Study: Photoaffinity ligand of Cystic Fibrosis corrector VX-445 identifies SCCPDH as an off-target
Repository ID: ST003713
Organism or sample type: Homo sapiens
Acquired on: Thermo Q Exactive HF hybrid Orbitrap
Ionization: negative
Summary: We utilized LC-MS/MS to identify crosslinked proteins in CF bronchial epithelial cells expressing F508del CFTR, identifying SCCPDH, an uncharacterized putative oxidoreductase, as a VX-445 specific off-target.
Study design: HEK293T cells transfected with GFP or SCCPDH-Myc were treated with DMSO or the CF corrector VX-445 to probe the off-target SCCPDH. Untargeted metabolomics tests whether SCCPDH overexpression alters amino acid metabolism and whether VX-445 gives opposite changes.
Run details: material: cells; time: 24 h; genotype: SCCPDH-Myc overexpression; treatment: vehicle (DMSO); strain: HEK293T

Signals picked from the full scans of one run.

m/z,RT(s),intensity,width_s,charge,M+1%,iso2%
138.970,338,5.2e4,3,-,-,-
101.024,338,4.4e4,5,-,-,-
197.149,338,3.0e4,4,-,-,-
233.078,338,2.6e4,4,-,-,-
285.073,338,1.9e5,4,1,15,-
154.965,338,9.2e4,3,-,-,-
92.996,338,8.9e4,3,-,-,-
220.988,338,5.2e4,4,-,-,-
378.098,338,4.8e4,4,1,16,-
96.960,338,4.6e4,4,-,-,-
94.981,338,3.0e4,3,-,-,-
289.068,338,3.0e4,4,-,-,-
214.153,338,2.4e4,4,-,-,-
302.100,339,2.0e5,4,1,11,-
116.928,339,1.7e5,2,-,-,-
167.016,339,2.7e4,4,-,-,-
209.004,339,2.5e4,26,-,-,-
235.003,339,5.1e4,5,-,-,-
418.980,339,2.5e4,4,-,-,-
490.225,339,7.9e4,4,-,-,-
185.006,339,7.2e4,4,-,-,-
187.941,339,3.1e4,6,-,-,-
283.147,339,2.5e4,6,-,-,-
285.001,339,2.4e4,5,-,-,-
240.051,340,4.2e4,4,-,-,-
176.998,340,2.8e4,24,-,-,-
110.024,340,2.6e4,5,-,-,-
202.997,340,1.9e5,4,1,6,-
115.920,340,1.1e5,3,-,-,-
92.996,340,8.1e4,19,-,-,-
101.934,340,4.5e4,3,-,-,-
144.923,340,1.2e5,3,-,-,-
106.041,340,1.0e5,1,-,-,-
118.918,340,8.8e4,2,-,-,-
304.079,340,4.8e4,4,-,-,-
134.894,340,4.1e4,3,-,-,-
117.928,340,3.8e4,4,-,-,-
317.007,340,2.6e4,6,-,-,-
231.932,341,1.0e5,6,-,-,-
96.970,341,5.4e4,21,-,-,-
325.066,341,2.9e4,5,-,-,-
188.981,341,1.1e5,2,-,-,-
342.044,341,8.9e4,4,-,-,-
106.041,341,8.1e4,1,-,-,-
99.926,341,5.6e4,4,-,-,-
259.001,341,3.1e4,28,-,-,-
130.992,341,2.7e4,27,-,-,-
358.019,341,3.1e4,5,-,-,-
171.946,342,3.3e4,3,-,-,-
192.928,344,2.9e4,14,-,-,-
190.928,344,6.0e4,13,-,-,-
134.865,344,3.7e4,12,-,-,-
217.030,345,4.5e4,16,-,-,-
146.938,345,3.4e4,29,-,-,-
248.961,345,3.3e4,13,-,-,-
225.062,345,5.2e4,19,-,-,-
179.056,345,1.5e5,19,-,-,-
132.867,345,9.9e4,12,-,-,-
71.014,346,2.8e4,14,-,-,-
136.862,346,2.7e4,11,-,-,-
215.033,347,1.3e5,16,-,-,-
146.923,347,2.4e4,32,-,-,-
134.864,347,6.1e4,12,-,-,-
174.956,348,4.0e4,16,-,-,-
102.957,348,2.7e4,14,-,-,-
269.088,349,3.8e4,13,-,-,-
273.017,351,2.7e4,28,-,-,-
469.782,351,2.7e4,32,-,-,-
270.053,352,2.7e4,9,-,-,-
241.010,352,2.8e4,27,-,-,-
146.965,353,3.9e4,11,-,-,-
144.991,353,3.4e4,28,-,-,-
226.995,354,2.9e4,27,-,-,-
291.007,354,3.5e4,28,-,-,-
264.028,355,3.5e4,6,1,15,-
170.987,356,3.3e4,28,-,-,-
238.025,356,2.9e4,5,-,-,-
152.996,356,2.6e4,28,-,-,-
265.044,356,3.6e4,4,-,-,-
383.123,356,2.5e5,4,1,18,-
399.097,356,4.4e4,4,1,20,-
357.090,356,3.1e4,9,-,-,-
360.130,356,2.8e4,5,-,-,-
405.105,357,2.6e4,5,-,-,-
249.058,357,3.4e4,7,-,-,-
451.110,357,3.3e4,5,-,-,-
519.098,357,3.1e4,3,-,-,-
308.998,357,2.8e4,32,-,-,-
316.042,358,1.3e5,4,1,14,-
129.975,358,5.7e4,3,-,-,-
157.011,358,4.2e4,3,-,-,-
338.024,358,2.4e4,3,-,-,-
384.029,358,1.1e5,3,1,16,-
452.017,358,9.3e4,3,1,22,-
520.004,358,6.3e4,3,1,28,-
328.085,358,2.5e4,4,-,-,-
116.071,359,1.8e5,8,1,6,-
192.109,359,1.2e5,5,-,-,-
184.059,359,1.0e5,4,-,-,-
124.121,359,2.2e5,13,-,-,-
587.992,359,5.9e4,3,1,16,-
655.980,360,4.5e4,3,-,-,-
668.023,360,2.9e4,4,-,-,-
591.985,360,2.5e4,3,-,-,-
723.968,360,3.6e4,4,1,25,-
600.035,361,2.9e4,5,-,-,-
114.989,364,1.0e5,3,-,-,-
963.901,365,3.0e4,8,-,-,-
1031.354,365,4.9e4,6,-,-,-
590.903,365,3.1e4,7,-,-,-
861.352,366,4.0e4,6,-,-,-
996.825,366,1.1e5,7,-,-,-
793.398,366,9.4e4,9,-,-,-
895.347,366,4.1e4,8,2,74,-
759.871,366,2.6e4,7,-,-,-
861.385,366,9.5e4,9,-,-,-
963.333,366,3.7e4,6,-,-,-
318.952,366,3.4e4,8,-,-,-
827.926,366,3.1e4,7,-,-,-
962.831,366,8.8e4,8,-,-,-
622.893,366,7.9e4,7,-,-,-
866.863,366,2.5e4,6,-,-,-
1036.865,367,2.5e4,8,-,-,-
928.838,367,1.7e5,8,1,15,-
690.881,367,1.7e5,10,-,-,-
759.403,367,1.2e5,7,-,-,-
385.939,367,8.2e4,9,1,38,-
725.410,367,8.1e4,9,-,-,-
997.360,367,7.5e4,7,1,17,-
589.969,367,6.5e4,11,1,14,-
691.416,367,6.2e4,8,-,-,-
1030.819,367,6.2e4,4,1,22,-
691.382,367,6.1e4,9,-,-,-
759.371,367,5.4e4,6,-,-,-
900.355,367,4.5e4,6,1,24,-
963.868,367,3.9e4,4,-,-,-
974.163,367,2.8e4,2,-,-,-
934.884,367,2.7e4,9,-,-,-
860.850,367,2.1e5,9,1,20,-
259.982,367,5.5e4,12,-,-,-
827.359,367,5.1e4,7,-,-,-
453.994,367,4.7e4,8,-,-,-
827.893,367,3.7e4,8,2,60,-
929.874,367,3.5e4,6,-,-,-
758.868,367,1.7e5,9,-,-,-
826.856,367,1.5e5,8,-,-,-
827.391,367,1.1e5,7,1,20,-
895.379,367,9.1e4,8,-,-,-
963.366,367,7.0e4,6,-,-,-
861.887,367,3.9e4,6,2,67,-
657.388,367,3.3e4,7,-,-,-
318.018,367,3.2e4,4,-,-,-
997.327,367,2.9e4,3,2,79,-
951.499,367,2.8e4,2,-,-,-
998.397,367,2.4e4,4,-,-,-
793.933,368,8.0e4,9,-,-,-
657.957,368,6.9e4,10,1,19,-
997.895,368,5.8e4,5,-,-,-
793.365,368,5.8e4,9,2,72,-
929.340,368,4.6e4,4,-,-,-
454.928,368,3.5e4,9,-,-,-
759.905,368,3.4e4,9,-,-,-
657.422,368,3.4e4,5,-,-,-
725.945,368,8.3e4,10,1,24,-
182.043,368,7.2e4,8,-,-,-
764.379,368,5.1e4,6,-,-,-
250.965,368,2.8e4,6,-,-,-
894.844,368,1.2e5,8,-,-,-
386.006,368,3.8e4,7,-,-,-
929.373,368,8.0e4,8,-,-,-
249.964,368,7.4e4,7,-,-,-
521.914,368,7.3e4,11,1,41,-
866.361,368,4.7e4,8,-,-,-
895.881,368,3.7e4,5,-,-,-
895.914,368,3.6e4,8,-,-,-
691.883,368,3.1e4,6,-,-,-
114.055,369,1.5e5,7,-,-,-
453.927,369,8.5e4,10,-,-,-
725.377,369,4.5e4,10,2,135,-
793.900,369,4.5e4,7,-,-,-
968.342,369,2.7e4,9,-,-,-
968.877,369,2.5e4,5,-,-,-
191.994,369,2.1e5,7,-,-,-
861.920,369,7.2e4,9,1,22,-
181.071,370,1.1e5,1,-,-,-
832.367,370,4.5e4,7,-,-,-
696.392,370,4.1e4,9,-,-,-
521.981,370,4.7e4,8,-,-,-
725.911,370,3.1e4,9,2,56,-
100.933,370,1.1e5,7,-,-,-
929.908,370,5.5e4,9,-,-,-
934.349,370,3.0e4,8,1,29,-
1002.871,370,2.5e4,2,-,-,-
191.994,371,2.0e5,6,1,5,-
764.914,371,2.6e4,4,-,-,-
798.373,371,5.5e4,8,-,-,-
730.386,371,4.6e4,7,-,-,-
79.957,371,4.3e4,12,-,-,-
798.909,371,3.6e4,4,-,-,-
866.896,371,3.4e4,5,-,-,-
900.890,371,3.4e4,3,-,-,-
803.884,371,5.4e4,4,1,22,-
126.002,371,8.8e4,12,-,-,-
735.897,371,6.2e4,4,-,-,-
832.903,371,3.7e4,4,-,-,-
121.040,371,2.6e4,76,-,-,-
667.909,372,7.6e4,7,1,15,-
871.872,372,3.3e4,5,-,-,-
531.932,372,1.0e5,6,1,14,-
599.921,372,8.0e4,5,1,11,-
395.957,373,1.0e5,11,-,-,-
218.988,373,2.7e4,62,-,-,-
463.945,373,1.1e5,6,1,8,-
327.970,373,9.8e4,12,-,-,-
152.119,373,6.3e4,6,-,-,-
100.933,373,1.0e5,1,-,-,-
182.075,374,1.7e5,2,1,4,-
474.967,374,2.4e4,3,-,-,-
215.160,374,1.7e5,6,1,9,-
228.081,374,2.6e4,7,-,-,-
306.087,374,3.6e4,4,-,-,-
208.072,374,3.0e4,7,-,-,-
271.005,374,2.5e4,3,-,-,-
555.098,375,2.9e4,4,-,-,-
487.110,375,2.6e4,4,-,-,-
419.123,375,3.0e4,5,-,-,-
100.933,375,1.2e5,3,-,-,-
179.056,376,1.2e5,3,-,-,-
116.928,376,1.1e5,3,-,-,-
163.061,376,3.7e4,7,-,-,-
101.024,376,2.6e4,9,-,-,-
271.104,376,7.7e4,5,-,-,-
132.867,377,1.0e5,3,-,-,-
84.009,377,2.5e4,27,-,-,-
394.891,378,2.6e4,38,-,-,-
134.864,378,6.3e4,10,-,-,-
295.065,378,5.1e4,7,-,-,-
244.067,378,4.0e4,6,-,-,-
176.998,378,2.6e4,11,-,-,-
217.048,378,2.0e5,6,1,7,32
132.867,379,1.0e5,7,-,-,-
134.865,379,3.9e4,11,-,-,-
146.923,379,2.6e4,11,-,-,-
136.862,380,3.1e4,10,-,-,-
116.928,383,2.1e5,8,-,-,-
235.926,383,1.7e5,50,-,-,-
102.957,384,2.7e4,39,-,-,-
146.923,385,2.6e4,4,-,-,-
116.928,387,2.5e5,4,-,-,-
120.012,389,2.8e4,7,-,-,-
71.014,389,2.5e4,8,-,-,-
116.928,389,2.6e5,6,-,-,-
215.033,390,1.3e5,8,-,-,-
242.052,390,3.7e4,8,-,-,-
179.056,390,1.8e5,8,-,-,-
217.030,390,4.4e4,8,-,-,-
225.062,391,1.3e5,8,-,-,-
161.045,391,2.6e4,7,-,-,-
469.782,391,3.2e4,44,-,-,-
146.923,394,2.5e4,2,-,-,-
541.130,395,2.9e4,6,2,45,-
514.674,396,4.6e4,6,1,16,-
146.923,396,2.5e4,5,-,-,-
211.001,398,5.6e4,7,-,-,-
129.975,399,4.3e4,39,-,-,-
261.073,401,4.1e4,4,-,-,-
192.929,401,3.6e4,39,-,-,-
115.920,401,2.2e5,16,-,-,-
207.931,402,2.7e4,47,-,-,-
146.923,402,2.6e4,16,-,-,-
190.928,403,7.3e4,41,-,-,-
115.920,405,2.3e5,14,-,-,-
325.066,410,3.9e4,4,1,16,-
299.099,410,2.7e4,6,-,-,-
303.084,410,1.3e5,4,1,12,-
285.073,410,2.7e4,4,-,-,-
302.100,412,2.7e4,5,-,-,-
146.965,413,5.4e4,23,-,-,-
134.894,413,5.4e4,20,-,-,-
118.923,413,5.0e4,24,-,-,-
144.923,413,1.9e5,27,-,-,-
266.037,414,2.8e4,2,-,-,-
116.920,414,2.7e4,27,-,-,-
215.040,414,4.2e4,3,-,-,-
198.049,414,1.9e5,6,1,5,-
351.101,414,3.9e4,2,-,-,-
274.985,415,2.5e4,7,-,-,-
171.946,415,1.0e5,6,-,-,-
436.165,415,3.5e4,3,-,-,-
283.114,416,2.8e5,7,1,9,-
545.253,416,3.6e4,6,-,-,-
314.044,416,3.3e4,6,-,-,-
676.324,416,2.9e4,7,1,21,-
173.926,416,1.5e5,4,-,-,-
101.934,416,5.9e4,25,-,-,-
144.923,417,1.8e5,2,-,-,-
129.936,417,6.2e4,5,-,-,-
107.025,417,5.3e4,106,-,-,-
98.939,417,3.1e4,30,-,-,-
112.051,417,1.5e5,3,-,-,-
99.926,417,1.4e5,31,-,-,-
115.920,417,1.8e5,3,-,-,-
171.946,418,1.4e5,3,-,-,-
144.923,419,1.5e5,8,-,-,-
392.202,419,8.9e4,6,-,-,-
523.271,419,4.0e4,6,-,-,-
261.132,419,2.2e5,6,1,11,-
654.342,419,8.4e4,6,1,20,-
785.412,419,5.5e4,5,1,35,-
261.064,419,3.4e4,7,-,-,-
112.051,419,2.1e5,2,-,-,-
131.058,419,4.7e4,6,-,-,-
229.987,419,3.0e4,10,-,-,-
78.959,419,2.2e5,2,-,-,-
170.962,419,3.6e4,4,-,-,-
89.037,419,2.5e4,6,-,-,-
207.937,420,4.9e4,5,-,-,-
112.051,420,2.2e5,2,-,-,-
226.083,420,1.1e5,5,1,10,-
916.482,420,2.5e4,5,-,-,-
105.019,421,5.3e4,6,-,-,-
242.984,421,2.7e4,3,-,-,-
124.007,421,6.2e4,4,-,-,-
138.970,421,2.9e4,4,-,-,-
188.998,421,2.5e4,17,-,-,-
635.265,422,4.2e4,3,-,-,-
108.012,422,2.2e5,2,-,-,-
274.974,422,5.3e4,5,-,-,-
373.124,422,4.4e4,4,-,-,-
339.009,422,2.8e4,15,-,-,-
162.998,422,2.4e4,10,-,-,-
242.055,422,5.8e4,4,-,-,-
188.981,422,4.3e4,8,-,-,-
373.010,422,3.6e4,18,-,-,-
323.014,422,3.5e4,14,-,-,-
134.864,422,3.2e4,5,-,-,-
405.017,422,3.0e4,13,-,-,-
390.143,422,2.9e4,4,-,-,-
128.996,422,2.5e4,9,-,-,-
202.997,422,8.7e4,7,-,-,-
115.003,422,5.3e4,6,-,-,-
267.010,422,4.9e4,7,-,-,-
232.935,422,3.9e4,6,-,-,-
176.998,422,3.3e4,8,-,-,-
299.016,422,3.2e4,7,-,-,-
186.934,422,3.1e4,6,-,-,-
134.017,423,3.1e4,6,-,-,-
368.161,423,3.1e4,4,-,-,-
147.029,423,2.6e4,4,-,-,-
180.989,423,2.4e4,11,-,-,-
191.019,423,4.5e4,4,-,-,-
337.045,423,3.6e4,5,-,-,-
226.995,423,3.3e4,10,-,-,-
526.176,423,3.0e4,3,-,-,-
128.035,423,2.8e4,8,-,-,-
187.941,423,2.3e5,7,1,4,-
235.003,423,6.9e4,6,-,-,-
134.894,423,6.5e4,16,-,-,-
217.013,423,3.9e4,6,-,-,-
252.994,423,3.7e4,7,-,-,-
136.891,423,3.2e4,15,-,-,-
233.930,423,3.1e4,6,-,-,-
431.016,423,2.8e4,8,-,-,-
399.010,423,2.6e4,7,-,-,-
611.224,423,2.4e4,3,-,-,-
287.052,424,1.9e5,5,1,12,-
232.932,424,9.4e4,6,1,22,-
485.117,424,5.1e4,3,-,-,-
185.006,424,4.9e4,7,-,-,-
334.998,424,2.8e4,7,-,-,-
390.871,424,2.8e4,8,-,-,-
360.072,424,7.8e4,5,1,13,-
264.037,424,7.6e4,5,-,-,-
265.929,424,3.9e4,6,-,-,-
317.007,424,3.8e4,7,-,-,-
472.064,424,3.2e4,3,-,-,-
381.020,424,2.8e4,6,-,-,-
349.084,424,2.3e5,3,1,10,4
302.052,424,9.3e4,5,-,-,-
321.066,424,4.9e4,4,-,-,-
229.937,424,4.4e4,6,-,-,-
497.173,424,4.4e4,4,-,-,-
378.020,424,3.2e4,4,-,-,-
190.951,424,3.0e4,5,-,-,-
178.884,424,9.8e4,5,-,-,-
211.910,424,3.1e4,4,-,-,-
188.942,424,2.7e4,6,-,-,-
475.191,424,2.5e4,4,-,-,-
210.910,425,2.5e5,4,-,-,-
138.984,425,6.5e4,6,-,-,-
285.001,425,3.9e4,8,-,-,-
222.978,425,1.8e5,4,-,-,-
193.907,425,1.2e5,4,-,-,-
251.913,425,5.6e4,4,-,-,-
220.988,425,4.2e4,7,-,-,-
334.971,425,2.7e4,3,-,-,-
371.066,425,6.8e4,4,-,-,-
196.895,425,4.8e4,5,-,-,-
483.059,425,2.9e4,3,-,-,-
367.004,425,2.9e4,9,-,-,-
